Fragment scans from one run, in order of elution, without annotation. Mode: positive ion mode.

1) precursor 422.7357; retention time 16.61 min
mz_values: [134.0655,135.0787,148.0901,195.0983,239.0730,296.2251,297.1512,322.2852,336.2374,337.2458,338.2609,350.2603,351.2578,377.0821,377.2798,378.1639,403.2093]
intensity_values: [42,4,10,7,3,13,2,12,100,42,7,5,7,3,2,3,2]

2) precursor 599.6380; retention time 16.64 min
mz_values: [215.0701,223.1041,265.2090,299.2418,309.2900,315.0452,336.9284,387.3054,389.2099,391.0541,415.1589,458.8343,467.1784,493.2334,513.3032,537.1905,539.3022,543.3851,552.8981,553.3832,554.2410,555.0397,555.2563,556.0842,580.3228,581.2341,582.3092,583.1064]
intensity_values: [31,29,29,41,16,20,25,23,20,17,21,16,19,35,24,29,52,86,40,30,36,57,100,19,34,19,17,29]

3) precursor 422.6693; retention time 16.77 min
mz_values: [134.1099,135.1131,148.1033,162.0697,176.1556,195.0415,296.2626,322.2451,323.2411,336.2457,337.2365,338.1982,350.2454,351.2816,352.2153,364.3124]
intensity_values: [17,2,11,3,3,3,3,7,2,100,39,6,10,6,3,3]

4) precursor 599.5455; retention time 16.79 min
mz_values: [269.1738,273.2783,302.2098,317.3043,343.2927,371.1455,388.2412,405.1855,421.3656,425.1466,426.3344,466.3452,467.2031,471.2095,493.1270,495.1781,511.2581,523.0533,543.3116,555.2081,555.6154,563.4292,564.4427,565.1791,573.1470,581.2941,583.3895,590.3864]
intensity_values: [25,20,15,18,43,52,16,37,17,23,21,25,40,18,21,13,16,15,41,100,30,19,25,20,17,87,14,18]

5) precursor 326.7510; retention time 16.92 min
mz_values: [186.2353,187.2248,198.9909,225.0819,230.0205,231.0393,267.1744,277.0843,285.1149,294.9447,296.1485,299.7406]
intensity_values: [100,14,10,2,6,14,2,4,3,2,2,4]

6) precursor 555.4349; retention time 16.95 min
mz_values: [176.9696,221.2339,292.1221,298.2308,299.3667,303.1468,311.2186,328.0634,371.1924,377.3971,384.3347,386.1781,431.8343,464.3029,467.0480,490.4927,508.4364,509.3967,510.0343,511.2140,512.1147,526.4542,535.2291,536.0652,536.4308,538.3364,538.9869,539.3314]
intensity_values: [42,30,38,30,25,26,41,49,83,29,25,35,26,26,46,26,84,37,25,77,34,30,36,26,28,100,46,48]

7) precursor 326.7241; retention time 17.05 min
mz_values: [186.2033,187.1589,198.9944,230.1255,231.0510,232.0244,239.1188,279.0219,281.0761,309.1910,310.3349]
intensity_values: [100,10,10,5,11,3,4,3,4,2,2]

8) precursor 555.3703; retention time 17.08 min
mz_values: [256.0483,257.2557,280.2339,283.2964,294.0865,298.1776,303.1851,312.2966,327.1530,341.9912,357.2095,361.2043,371.2806,427.1469,430.3034,432.1009,437.2405,455.3553,478.3655,510.3165,511.2144,512.3419,513.2634,528.2688,536.4073,536.6763,538.4164,539.3596]
intensity_values: [30,25,32,25,28,23,26,25,100,24,20,34,53,25,39,32,28,25,21,22,60,22,25,48,40,39,74,49]

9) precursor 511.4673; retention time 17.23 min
mz_values: [239.1783,256.2519,283.1585,284.3221,311.0711,327.1440,328.2607,349.1029,350.0378,376.0963,376.9853,377.4126,383.1031,388.0748,388.9205,390.0163,445.1468,453.2561,464.0844,465.0665,466.4882,467.1132,470.4975,476.1378,493.3085,494.1033,494.5230,495.5462]
intensity_values: [6,14,42,7,7,53,10,9,17,16,7,10,9,14,10,8,7,10,7,6,7,17,7,12,7,11,100,42]

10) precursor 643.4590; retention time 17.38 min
mz_values: [243.1467,259.0843,299.2508,329.1494,333.0743,335.1776,337.0587,360.1338,361.1584,477.3975,512.2676,519.2103,555.4226,559.1469,561.2058,577.1630,581.3009,597.4148,598.4471,599.3164,604.1896,611.1362,615.4138,616.4528,624.2425,627.3764,629.2721,641.6400]
intensity_values: [10,7,10,7,11,21,15,9,11,9,10,8,7,7,8,12,7,100,40,25,8,7,35,13,9,8,7,7]

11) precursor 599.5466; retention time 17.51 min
mz_values: [207.1156,259.0963,265.2092,278.9283,287.0530,297.3342,319.2224,371.1552,402.0843,405.1858,411.2094,416.1155,429.2094,431.2730,449.2969,468.2094,511.1274,531.4498,532.2949,539.2491,542.3550,543.5308,552.4281,555.1791,563.2559,581.2117,582.6373,584.3604]
intensity_values: [17,20,20,17,17,22,36,30,32,19,19,16,24,24,16,25,49,29,22,18,38,26,16,100,24,62,50,18]

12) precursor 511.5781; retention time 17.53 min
mz_values: [254.2096,256.2642,283.1315,284.2312,309.0231,327.1021,332.2409,350.0137,351.0046,376.0339,377.1394,378.1712,388.0525,388.9969,390.1043,397.2912,410.2409,413.3304,422.3968,448.2517,449.3063,465.0930,467.2754,475.2404,492.1945,494.4156,495.1829,496.3773]
intensity_values: [18,51,100,32,22,81,19,45,19,40,28,16,54,34,17,24,25,21,20,20,18,24,30,18,31,33,19,17]

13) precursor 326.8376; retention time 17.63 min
mz_values: [169.0484,184.1793,185.1758,186.2195,187.2235,192.0351,199.0224,203.0031,213.0363,231.0810,233.1156,244.0223,246.0343,256.0762,258.0845,267.0547,282.2477,295.0251,298.1011,299.1795,299.6826,306.1376,313.0543,319.0219]
intensity_values: [2,6,2,100,10,3,10,4,3,8,4,4,6,3,3,2,3,3,3,4,5,4,2,3]

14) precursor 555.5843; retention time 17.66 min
mz_values: [159.0308,225.9613,270.2707,327.1786,328.1468,362.0530,371.1522,388.7364,449.1789,453.2260,457.1802,458.8974,501.1468,509.3823,510.1729,511.1593,512.2875,515.1777,516.3361,521.3979,535.8398,536.5010,537.3160,538.2513,539.1093,539.3630,540.2414,546.9907]
intensity_values: [24,23,37,40,25,25,100,32,44,26,23,25,22,30,29,63,29,31,24,48,32,99,32,66,30,82,23,31]

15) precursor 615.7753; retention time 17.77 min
mz_values: [255.1648,261.2015,297.2617,329.2202,335.2832,337.2876,339.3646,399.4756,423.3023,489.3132,491.3238,503.3436,504.2902,505.3716,517.3626,523.3940,524.3909,531.3524,532.4025,541.4918,543.3643,557.4673,558.4010,559.4166,579.4454,597.4164,598.4393,599.4154]
intensity_values: [5,6,6,6,7,11,11,6,5,6,9,8,6,11,11,30,11,11,5,14,5,5,5,7,6,100,36,8]

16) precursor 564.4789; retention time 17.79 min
mz_values: [227.1546,228.1281,336.1270,337.1939,338.1279,339.1256,340.1273,392.1737,393.1415,394.1766,396.2003,517.2668,519.2891,529.3527,547.2760,548.1674]
intensity_values: [43,6,15,13,100,21,30,4,3,9,2,3,3,4,4,3]

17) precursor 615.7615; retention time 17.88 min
mz_values: [243.1427,255.1696,259.1778,311.2277,335.1766,337.2863,351.2099,431.3029,475.3039,489.3355,491.3192,505.3483,517.3319,523.4320,524.3646,531.2895,532.4787,541.4104,545.4315,557.4819,558.3802,559.4862,560.4844,579.4382,596.3816,597.4470,598.4344,599.4313]
intensity_values: [7,6,6,6,10,11,9,8,11,6,7,15,11,35,7,8,6,21,6,7,9,7,6,6,8,100,43,7]

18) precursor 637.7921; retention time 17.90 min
mz_values: [221.0852,231.2092,255.9607,287.0220,301.1622,302.2378,303.1602,304.1575,335.2548,337.3070,338.3058,357.1660,358.2258,359.1969,441.3343,516.9283,544.6451,565.1469,593.1469,593.4650,602.9282,604.9905,616.6023,619.0869,619.9980,620.9709,621.3090,622.3086]
intensity_values: [5,4,4,5,39,18,22,6,13,17,7,100,29,89,7,5,15,7,6,5,7,7,4,10,6,9,44,5]

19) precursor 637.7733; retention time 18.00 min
mz_values: [263.2720,287.1287,301.2056,303.1490,304.1306,335.2762,337.2570,355.0504,357.2160,358.0571,358.2659,359.1665,360.2639,444.8971,555.3082,578.0853,592.0391,601.4497,617.4091,617.9277,619.5907,620.2941,621.2341,621.4473,622.1590,626.2527,627.4699,635.4902]
intensity_values: [7,7,45,52,10,26,23,7,100,11,20,83,8,7,12,7,11,17,10,8,13,19,44,6,7,7,8,22]

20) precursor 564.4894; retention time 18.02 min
mz_values: [227.0931,228.1027,230.0100,268.1042,292.1333,336.0436,337.1405,338.1084,339.1259,340.1021,375.3310,392.1790,394.1432,396.1395,453.1156,504.1622,517.3062,519.1074,519.3887,532.6781,533.9910,541.9487,542.6969,545.2388,546.1516,547.2141,547.4371,548.3384]
intensity_values: [35,11,2,2,4,3,7,100,19,30,3,2,12,2,2,3,4,2,3,2,2,3,3,3,5,2,3,3]

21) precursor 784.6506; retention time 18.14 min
mz_values: [277.8151,339.1505,357.1471,481.2722,487.2717,502.4140,504.3583,599.3573,623.2324,629.7213,653.4368,657.1155,670.9290,704.7095,722.3345,737.1875,738.3928,741.9147,744.9907,749.4490,754.2722,764.4319,764.6775,764.9141,765.1748,765.4557,766.2630,767.5634]
intensity_values: [42,73,41,56,35,55,50,72,37,62,49,40,42,74,59,63,52,40,76,56,42,60,36,35,98,67,100,83]

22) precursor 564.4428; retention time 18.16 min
mz_values: [227.1593,327.0533,336.1270,337.1874,338.1456,339.1078,340.1314,346.9595,373.1201,419.2897,451.2295,467.3260,483.6731,500.7414,502.5401,518.3658,519.2174,523.8815,525.0219,529.2589,542.2369,545.0850,545.6810,546.3490,547.3421,548.5030,556.0222,560.8971]
intensity_values: [23,4,13,5,100,15,17,5,5,5,4,4,7,6,10,4,6,5,4,5,8,9,8,8,8,9,5,5]

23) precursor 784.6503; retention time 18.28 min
mz_values: [331.2094,367.3969,411.2164,474.0405,504.3466,525.6786,537.3658,565.3970,615.5531,629.7721,651.3143,681.7718,685.3792,696.9904,702.9255,710.3665,719.1814,721.2054,724.4662,725.3007,736.6174,738.3174,747.1517,756.8109,765.4280,766.3986,767.2296,770.5234]
intensity_values: [34,28,25,28,100,31,23,27,23,24,25,34,30,25,24,35,26,28,36,31,35,60,29,25,37,36,23,33]

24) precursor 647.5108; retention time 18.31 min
mz_values: [235.0533,273.0137,274.1467,291.0394,329.1062,347.1606,385.1939,386.2079,423.1146,441.2356,442.2211,443.2876,483.5535,510.0220,528.4153,536.3222,560.3031,576.2095,591.2960,591.5483,592.4047,601.3369,603.2336,610.6852,614.3659,626.8349,630.0731,640.0853]
intensity_values: [26,9,11,21,21,9,41,8,7,100,39,7,7,7,7,10,7,7,38,31,18,12,17,8,9,10,7,8]

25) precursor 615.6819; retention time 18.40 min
mz_values: [259.1271,273.2714,277.2647,285.2084,299.2397,333.1673,337.2279,339.2988,351.2385,399.3484,431.2359,491.4181,501.2913,506.4664,511.0593,517.4419,522.4846,523.4955,524.3868,531.4477,541.4301,543.3846,545.3548,559.5103,585.3049,597.4333,598.4557,599.3885]
intensity_values: [7,7,7,7,8,9,16,7,7,6,8,10,12,9,8,7,6,28,8,6,11,8,7,9,11,100,31,7]

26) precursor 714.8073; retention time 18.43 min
mz_values: [223.9334,330.1339,331.0346,332.0914,333.0939,334.1652,335.0865,336.0626,360.1281,376.1131,378.2062,383.6668,388.0555,406.1501,407.0598,408.1386,409.1164,575.6006,667.3453,668.3491,668.9055,669.3564]
intensity_values: [3,5,2,26,20,22,6,2,2,5,4,2,2,8,3,7,2,6,5,100,2,22]

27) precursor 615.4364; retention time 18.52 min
mz_values: [241.0353,334.1054,335.2083,337.2008,355.1887,395.2932,441.3534,463.3295,489.4117,502.3635,503.3407,505.3794,516.4291,519.4458,523.3413,531.3642,537.2253,539.2928,541.4296,553.6932,554.7129,556.1182,559.4069,591.9496,594.6467,597.4155,598.3707,599.4727]
intensity_values: [7,8,12,10,7,6,14,8,9,7,8,16,7,9,9,8,7,7,10,10,9,7,7,10,6,100,24,8]

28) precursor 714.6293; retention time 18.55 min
mz_values: [303.1016,307.9250,317.1439,330.0887,332.0884,333.1111,334.1656,335.1830,367.7719,376.2282,406.0850,407.1242,407.9933,408.2122,409.1795,561.4282,573.4868,575.3979,597.0901,611.9910,667.3051,667.8598,668.3224,668.9512,669.2802,689.2749,695.1638,706.9907]
intensity_values: [3,2,3,3,28,21,15,7,3,4,12,3,4,4,3,3,8,6,2,4,8,4,100,7,27,5,2,3]

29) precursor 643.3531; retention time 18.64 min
mz_values: [195.9782,334.3392,425.2407,493.1170,512.1469,542.6429,544.8011,555.2076,557.5530,571.2407,571.9606,578.8676,580.0537,582.9281,583.7773,595.6903,597.0216,597.7834,598.6088,599.2427,600.1927,600.7162,605.6799,617.7484,620.8677,621.1927,624.7104,626.3627]
intensity_values: [42,38,34,42,36,67,68,59,41,35,41,50,37,40,32,32,37,35,86,100,34,49,31,44,36,57,44,87]

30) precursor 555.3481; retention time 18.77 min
mz_values: [328.0533,362.9178,394.0890,433.1783,455.2337,490.7123,491.8641,492.7556,494.2571,495.3473,496.1925,497.0356,498.0293,509.4949,510.7411,518.4703,524.4297,525.0781,526.9280,528.9902,530.4908,532.2455,533.6376,535.6040,536.1877,538.9167,552.6385,553.7614]
intensity_values: [31,31,26,42,44,52,67,30,30,48,100,26,51,39,26,26,34,26,37,31,39,27,32,28,26,43,27,45]

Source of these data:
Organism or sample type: Fungi
Instrument: amaZon X
Preparation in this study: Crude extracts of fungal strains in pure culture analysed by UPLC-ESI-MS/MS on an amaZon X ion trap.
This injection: method: UPLC-ESI-MS/MS, amaZon X; setting: root endosphere isolate; material: crude extract of pure fungal culture
Data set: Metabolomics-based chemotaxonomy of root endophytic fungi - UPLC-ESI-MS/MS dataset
